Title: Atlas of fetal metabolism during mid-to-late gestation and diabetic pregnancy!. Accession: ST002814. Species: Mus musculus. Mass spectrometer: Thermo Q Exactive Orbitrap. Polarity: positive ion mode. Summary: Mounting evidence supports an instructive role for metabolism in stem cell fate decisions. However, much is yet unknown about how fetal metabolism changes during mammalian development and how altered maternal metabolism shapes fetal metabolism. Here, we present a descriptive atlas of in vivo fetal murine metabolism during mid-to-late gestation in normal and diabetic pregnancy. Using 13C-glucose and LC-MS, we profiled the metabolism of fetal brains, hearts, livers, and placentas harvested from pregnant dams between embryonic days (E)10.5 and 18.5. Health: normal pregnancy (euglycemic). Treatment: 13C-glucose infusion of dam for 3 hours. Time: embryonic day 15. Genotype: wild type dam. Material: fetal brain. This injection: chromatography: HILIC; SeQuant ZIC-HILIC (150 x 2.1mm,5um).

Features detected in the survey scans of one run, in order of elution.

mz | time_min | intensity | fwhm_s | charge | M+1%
208.1536 | 2.28 | 1.4e5 | 29 | - | -
100.0758 | 2.28 | 6.4e4 | 35 | - | -
134.0807 | 2.28 | 4.5e4 | 26 | - | -
201.0839 | 2.28 | 4.3e4 | 25 | - | -
206.0838 | 2.28 | 3.4e4 | 39 | - | -
83.0606 | 2.28 | 3.0e4 | 106 | - | -
144.0650 | 2.33 | 2.0e5 | 61 | - | -
136.0612 | 2.33 | 9.7e4 | 38 | - | -
86.0603 | 2.33 | 8.9e4 | 61 | - | -
579.3659 | 2.33 | 7.8e4 | 19 | - | -
212.0832 | 2.33 | 7.4e4 | 16 | - | -
304.2102 | 2.33 | 5.8e4 | 58 | - | -
400.3767 | 2.33 | 4.8e4 | 45 | - | -
132.1015 | 2.33 | 3.6e4 | 32 | - | -
172.1518 | 2.33 | 3.5e4 | 211 | - | -
169.0964 | 2.33 | 3.1e4 | 19 | - | -
380.0852 | 2.38 | 4.8e4 | 55 | - | -
193.0716 | 2.38 | 3.9e4 | 38 | - | -
301.1053 | 2.38 | 3.9e4 | 19 | - | -
190.0492 | 2.38 | 3.9e4 | 141 | - | -
768.5514 | 2.38 | 2.5e4 | 13 | - | -
214.2520 | 2.38 | 2.4e4 | 35 | - | -
372.3455 | 2.44 | 3.4e4 | 42 | - | -
234.1326 | 2.49 | 1.1e5 | 64 | - | -
509.1824 | 2.49 | 8.3e4 | 45 | 1 | 28
123.0400 | 2.49 | 8.1e4 | 29 | - | -
243.0965 | 2.49 | 7.3e4 | 32 | - | -
212.1303 | 2.49 | 6.1e4 | 22 | - | -
161.0914 | 2.49 | 4.4e4 | 51 | - | -
157.0965 | 2.49 | 3.0e4 | 141 | - | -
74.0968 | 2.49 | 2.1e4 | 151 | - | -
146.9798 | 2.54 | 1.7e5 | 39 | - | -
127.0499 | 2.54 | 7.8e4 | 36 | - | -
159.1122 | 2.54 | 6.3e4 | 96 | - | -
404.3252 | 2.54 | 6.3e4 | 19 | - | -
150.0578 | 2.54 | 5.9e4 | 36 | - | -
102.0550 | 2.54 | 5.3e4 | 39 | - | -
154.0492 | 2.54 | 4.8e4 | 36 | - | -
432.2358 | 2.54 | 3.1e4 | 170 | - | -
265.0784 | 2.54 | 2.9e4 | 36 | - | -
